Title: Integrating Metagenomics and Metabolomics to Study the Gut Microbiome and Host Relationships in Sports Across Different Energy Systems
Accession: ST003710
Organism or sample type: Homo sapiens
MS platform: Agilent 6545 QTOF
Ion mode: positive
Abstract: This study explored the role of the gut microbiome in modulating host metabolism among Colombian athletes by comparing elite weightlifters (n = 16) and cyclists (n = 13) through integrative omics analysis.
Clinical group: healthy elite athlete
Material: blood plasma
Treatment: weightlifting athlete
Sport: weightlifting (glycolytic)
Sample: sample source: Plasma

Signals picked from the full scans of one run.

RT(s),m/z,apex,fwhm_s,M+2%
603,227.201,1.5e3,5,-
603,201.127,1.2e3,13,-
604,310.236,3.8e3,5,-
605,362.246,4.9e3,5,-
605,122.054,1.3e3,24,-
606,344.280,5.7e3,5,-
606,67.998,1.4e3,4,-
606,84.937,1.3e3,23,-
608,158.191,1.2e3,6,-
609,461.289,1.5e3,5,-
609,300.326,1.1e3,6,-
610,518.325,3.1e3,5,-
610,97.953,1.2e3,3,-
611,584.264,7.9e3,5,-
611,396.311,7.7e3,4,-
612,184.074,5.7e3,5,-
612,101.060,3.0e3,5,-
612,583.254,1.9e3,4,-
612,121.072,1.2e3,40,-
613,104.107,4.5e3,4,-
613,415.212,4.0e3,5,-
613,490.291,4.0e3,4,-
613,437.193,3.7e3,6,-
613,119.086,3.4e3,6,-
613,510.277,2.0e3,5,-
613,111.044,1.4e3,7,-
613,606.259,1.4e3,4,-
613,506.265,1.2e3,4,-
613,568.232,1.1e3,4,-
614,429.300,3.1e3,4,-
614,228.269,1.6e3,21,-
615,542.325,6.8e3,4,-
615,106.086,6.5e3,4,-
615,360.348,2.2e3,4,-
615,360.328,1.4e3,5,-
615,209.153,1.3e3,5,-
616,272.295,5.1e3,5,-
616,72.947,1.4e3,66,-
618,519.129,1.2e3,5,-
619,512.335,6.3e3,4,-
619,476.278,1.2e3,9,-
620,282.280,3.2e3,5,-
623,184.074,5.7e3,10,-
623,500.277,2.9e3,3,-
624,382.272,3.7e3,8,-
624,265.181,1.2e3,7,-
625,374.326,1.6e3,5,-
626,470.287,1.8e3,4,-
627,242.285,2.0e3,5,-
627,564.306,1.8e3,5,-
628,298.311,4.8e3,3,-
628,360.328,1.9e3,4,-
628,105.044,1.6e3,7,-
628,416.338,1.4e3,7,-
628,95.049,1.3e3,6,-
628,135.080,1.1e3,9,-
629,317.358,6.6e3,4,-
629,135.044,4.7e3,59,-
629,77.039,4.3e3,5,-
629,106.086,1.8e3,5,-
629,415.212,1.4e3,5,-
630,255.138,2.8e3,5,-
630,314.306,2.2e3,8,-
630,534.317,2.2e3,4,-
631,258.279,7.9e3,5,-
631,104.107,2.6e3,8,-
631,300.290,2.5e3,5,-
631,114.091,1.3e3,13,-
632,357.279,6.0e3,4,-
632,360.348,5.9e3,4,-
632,272.295,5.1e3,5,-
632,490.354,2.8e3,4,-
632,106.942,1.5e3,45,-
632,337.274,1.4e3,4,-
632,454.331,1.4e3,4,-
633,229.087,1.3e3,6,-
634,305.118,6.5e3,5,-
634,452.277,1.7e3,4,-
634,119.049,1.2e3,25,-
635,212.237,7.2e3,6,-
635,332.316,2.8e3,5,-
635,344.280,1.7e3,7,-
636,68.983,1.1e3,25,-
637,422.327,3.7e3,5,-
637,123.117,1.6e3,10,-
638,104.107,7.2e3,4,-
638,593.242,3.2e3,4,-
638,536.293,3.2e3,4,-
638,632.276,2.3e3,3,-
638,532.281,1.8e3,4,-
638,548.242,1.6e3,4,-
638,641.172,1.5e3,4,-
638,466.355,1.5e3,4,-
638,583.212,1.4e3,5,-
638,242.286,1.4e3,7,-
638,661.228,1.2e3,3,-
638,324.217,1.1e3,7,-
639,584.263,7.5e3,4,-
639,184.074,6.5e3,5,-
639,361.275,2.0e3,6,-
639,583.255,1.5e3,5,-
640,281.051,6.2e3,5,-
640,225.043,5.7e3,5,-
640,297.082,3.0e3,5,-
640,207.032,1.6e3,4,-
642,416.316,4.7e3,4,-
643,299.306,3.2e3,3,-
643,105.033,2.7e3,7,-
643,282.280,2.6e3,4,-
644,107.049,3.3e3,9,-
645,286.312,1.6e3,3,-
646,314.306,8.2e3,4,-
646,296.295,4.2e3,4,-
646,412.322,3.1e3,5,-
648,418.308,4.5e3,4,-
649,102.947,1.4e3,21,-
649,279.232,1.1e3,11,-
651,269.117,3.5e3,5,-
651,442.354,1.8e3,9,-
652,399.331,4.0e3,9,-
652,295.227,3.9e3,6,-
652,409.221,2.1e3,5,-
652,277.216,1.7e3,6,-
652,585.343,1.6e3,4,-
652,118.942,1.6e3,8,-
652,93.070,1.4e3,16,-
652,339.253,1.2e3,5,-
653,385.274,4.1e3,5,-
653,200.201,2.1e3,5,-
654,562.309,7.3e3,4,-
654,502.329,5.8e3,4,-
654,609.229,5.7e3,4,36
654,658.289,3.7e3,4,-
654,483.248,3.4e3,4,-
654,574.259,3.0e3,4,-
654,687.245,2.8e3,4,-
654,677.215,2.8e3,5,-
654,642.247,2.6e3,4,-
654,630.297,2.4e3,6,-
654,588.316,2.1e3,5,-
654,622.267,2.0e3,5,-
654,621.304,1.8e3,5,-
654,585.252,1.7e3,4,-
654,627.297,1.6e3,5,-
654,667.187,1.5e3,4,-
654,386.328,1.4e3,7,-
654,625.247,1.4e3,4,-
654,240.099,1.3e3,6,-
654,658.223,1.3e3,6,-
654,230.248,1.2e3,9,-
655,804.551,3.0e3,7,-
655,536.282,1.9e3,3,-
655,643.285,1.5e3,6,-
655,449.290,1.4e3,4,-
656,504.307,6.4e3,5,-
657,590.321,4.1e3,5,-
657,643.258,3.8e3,4,-
657,582.296,3.5e3,4,-
657,586.309,2.7e3,3,-
657,598.259,1.2e3,4,-
658,633.229,2.6e3,4,-
658,167.070,1.5e3,6,-
658,682.292,1.3e3,4,-
658,514.394,1.2e3,4,-
660,279.280,2.7e3,4,-
661,494.324,4.4e3,6,-
661,397.309,1.3e3,9,-
662,293.176,3.2e3,5,-
662,219.175,1.5e3,5,-
664,385.274,4.2e3,4,-
664,500.275,3.5e3,4,-
664,548.276,2.1e3,4,-
664,1003.579,1.6e3,4,-
664,306.280,1.5e3,4,-
664,158.154,1.2e3,15,-
665,508.341,2.5e3,5,-
665,256.301,2.2e3,9,-
666,361.274,7.0e3,4,-
666,524.275,3.2e3,4,-
666,291.196,1.3e3,6,-
667,483.249,4.2e3,8,-
667,606.295,3.4e3,3,-
667,1069.632,2.5e3,4,-
667,1045.623,2.1e3,4,-
667,667.254,2.0e3,7,-
667,610.234,1.8e3,8,-
667,591.262,1.8e3,7,-
667,235.206,1.7e3,12,-
668,546.796,8.2e3,5,-
668,1077.631,7.6e3,6,-
668,125.000,7.1e3,5,-
668,574.259,6.4e3,7,71
668,258.110,6.3e3,5,-
668,806.465,5.7e3,4,-
668,1083.639,4.8e3,5,-
668,865.343,4.5e3,5,-
668,539.315,4.4e3,4,-
668,577.262,4.0e3,4,-
668,532.320,3.9e3,4,-
668,791.493,3.8e3,3,-
668,637.421,3.5e3,5,-
668,798.978,3.0e3,4,-
668,588.314,2.6e3,7,-
668,578.257,2.0e3,5,-
668,166.063,2.0e3,4,-
668,240.099,1.9e3,6,-
668,622.263,1.5e3,6,-
669,1074.657,7.2e3,5,-
669,1090.129,5.7e3,4,-
669,818.462,4.2e3,4,-
669,604.293,3.0e3,6,-
669,615.262,2.9e3,6,-
669,802.989,2.1e3,4,-
669,831.965,2.1e3,4,-
669,842.461,1.7e3,4,-
669,312.029,1.5e3,6,-
669,571.799,1.2e3,5,-
669,263.238,1.2e3,28,-
670,643.258,6.4e3,5,-
670,803.987,6.4e3,4,-
670,558.797,5.1e3,5,-
670,104.127,4.8e3,6,-
670,526.330,4.6e3,4,-
670,1087.157,4.2e3,4,-
670,815.986,4.1e3,5,-
670,598.260,3.4e3,5,-
670,559.801,3.3e3,4,-
670,814.988,2.8e3,4,-
670,830.464,2.7e3,5,-
670,551.313,2.5e3,4,-
670,57.935,1.8e3,18,-
670,1099.657,1.2e3,4,-
671,586.309,4.3e3,5,-
671,609.228,3.7e3,9,-
671,630.296,3.2e3,6,-
671,628.293,2.3e3,4,-
671,507.250,2.1e3,4,-
671,889.340,2.0e3,4,-
671,603.260,1.3e3,6,-
671,612.316,1.2e3,4,-
672,633.228,3.5e3,5,-
672,682.292,2.3e3,4,-
672,711.243,2.1e3,4,-
672,667.186,2.1e3,3,-
672,635.226,2.0e3,4,-
672,117.935,1.6e3,22,-
672,611.228,1.5e3,8,-
674,105.034,1.5e3,6,-
674,113.963,1.4e3,5,-
674,121.040,1.4e3,6,-
675,106.992,1.9e3,7,-
675,149.060,1.6e3,7,-
675,271.320,1.1e3,11,-
676,448.343,5.3e3,4,-
676,242.284,4.5e3,5,-
676,105.070,2.3e3,11,-
676,189.091,1.8e3,6,-
677,570.356,8.0e3,4,-
677,315.196,5.7e3,5,-
677,468.346,2.7e3,4,-
677,337.178,2.5e3,4,-
677,133.101,2.5e3,5,-
677,75.935,1.2e3,10,-
678,333.335,1.6e3,4,-
678,70.942,1.3e3,42,-
679,313.275,6.2e3,4,-
679,116.972,1.9e3,26,-
679,346.009,1.2e3,21,-
680,299.370,5.6e3,6,-
680,508.368,2.2e3,8,-
680,158.191,1.4e3,8,-
680,304.056,1.3e3,4,-
680,339.346,1.2e3,7,-
682,542.322,3.2e3,5,-
682,820.525,1.4e3,6,-
682,279.232,1.2e3,14,-
682,789.614,1.1e3,19,-
683,596.263,8.0e3,5,57
683,755.986,7.6e3,3,-
683,523.300,5.3e3,4,-
683,1035.636,4.4e3,4,-
683,522.797,4.1e3,5,-
683,634.290,3.0e3,6,-
683,166.063,2.9e3,4,-
683,616.286,2.8e3,6,-
683,564.316,2.7e3,5,92
683,580.292,2.6e3,5,-
683,588.235,2.1e3,4,-
683,1091.595,2.1e3,4,-
683,507.325,2.0e3,4,-
683,805.318,1.9e3,7,-
683,613.418,1.8e3,4,-
683,591.263,1.6e3,5,-
683,295.227,1.3e3,9,-
683,530.322,1.2e3,7,-
683,783.337,1.2e3,5,-
683,585.374,1.1e3,26,-
684,538.309,7.8e3,6,-
684,830.553,7.0e3,4,-
684,770.464,4.9e3,4,-
684,585.228,4.9e3,6,47
684,459.249,4.7e3,5,-
684,663.247,3.2e3,6,-
684,841.343,3.0e3,5,-
684,258.111,3.0e3,7,-
684,277.217,2.8e3,6,-
684,480.344,2.8e3,4,-
684,240.100,2.7e3,4,-
684,578.255,2.0e3,6,-
684,653.215,2.0e3,6,-
684,600.263,1.7e3,6,-
684,555.292,1.6e3,5,-
684,830.495,1.6e3,6,-
684,863.322,1.6e3,4,-
684,861.481,1.6e3,5,-
684,314.278,1.5e3,8,-
684,593.261,1.5e3,4,-
684,689.559,1.4e3,6,-
684,281.248,1.3e3,14,-
684,823.334,1.2e3,5,-
685,804.552,4.0e3,12,-
685,780.553,3.9e3,31,-
685,618.247,3.4e3,7,-
685,212.053,1.9e3,5,-
685,684.273,1.2e3,6,-
685,643.185,1.2e3,6,-
686,528.310,5.2e3,4,-
686,437.375,2.9e3,5,-
686,327.078,2.2e3,5,-
686,459.355,1.8e3,4,-
686,372.312,1.4e3,8,-
687,568.339,3.5e3,6,-
687,506.362,3.3e3,4,-
687,369.353,1.5e3,14,-
689,135.117,1.4e3,14,-
689,118.098,1.1e3,10,-
690,222.113,1.1e3,68,-
691,237.148,1.7e3,7,-
691,112.100,1.3e3,23,-
692,179.143,4.8e3,5,-
692,239.165,3.2e3,5,-
692,77.941,2.8e3,24,-
692,119.087,2.3e3,10,-
692,209.153,1.7e3,5,-
692,98.973,1.1e3,7,-
693,388.343,1.5e3,4,-
693,339.346,1.4e3,12,-
693,109.064,1.3e3,10,-
693,256.301,1.3e3,8,-
695,211.133,4.9e3,4,-
695,191.085,3.3e3,4,-
695,155.070,1.5e3,4,-
696,75.945,5.9e3,15,-
696,476.277,3.8e3,4,-
696,436.282,3.7e3,4,-
696,279.233,1.4e3,11,-
696,107.085,1.3e3,5,-
696,76.943,1.2e3,10,-
696,282.279,1.1e3,4,-
697,504.308,5.8e3,4,-
698,585.228,5.4e3,3,-
698,193.122,2.0e3,7,-
699,536.297,4.2e3,7,-
699,591.263,3.3e3,7,-
699,766.487,2.4e3,6,-
699,781.455,2.2e3,7,-
699,540.306,1.8e3,10,-
699,1037.645,1.8e3,6,-
699,784.459,1.3e3,6,-
699,1017.639,7.0e3,6,-
699,762.979,6.4e3,5,-
699,507.325,6.4e3,6,-
699,841.342,5.4e3,7,-
699,1091.598,3.8e3,5,57
699,613.420,3.7e3,6,-
699,598.265,3.4e3,9,-
699,312.030,2.9e3,6,-
699,148.532,1.9e3,5,-
699,240.099,1.9e3,12,-
699,1022.632,1.8e3,4,-
699,237.993,1.3e3,4,-
699,87.924,1.1e3,24,-
700,515.313,7.3e3,6,-
700,754.990,6.7e3,6,-
700,1010.645,5.0e3,5,-
700,552.260,4.9e3,7,31
700,314.030,4.1e3,5,-
700,1014.156,3.8e3,4,-
700,570.355,3.5e3,5,-
700,166.063,3.5e3,4,-
700,1017.130,3.1e3,4,-
700,1043.137,3.0e3,4,-
700,897.692,2.6e3,4,-
700,567.262,2.5e3,7,-
700,352.187,1.5e3,4,-
700,1031.125,1.5e3,4,-
700,522.302,1.4e3,6,-
700,796.972,1.2e3,4,-
700,199.037,1.1e3,4,-
701,1028.166,3.0e3,5,-
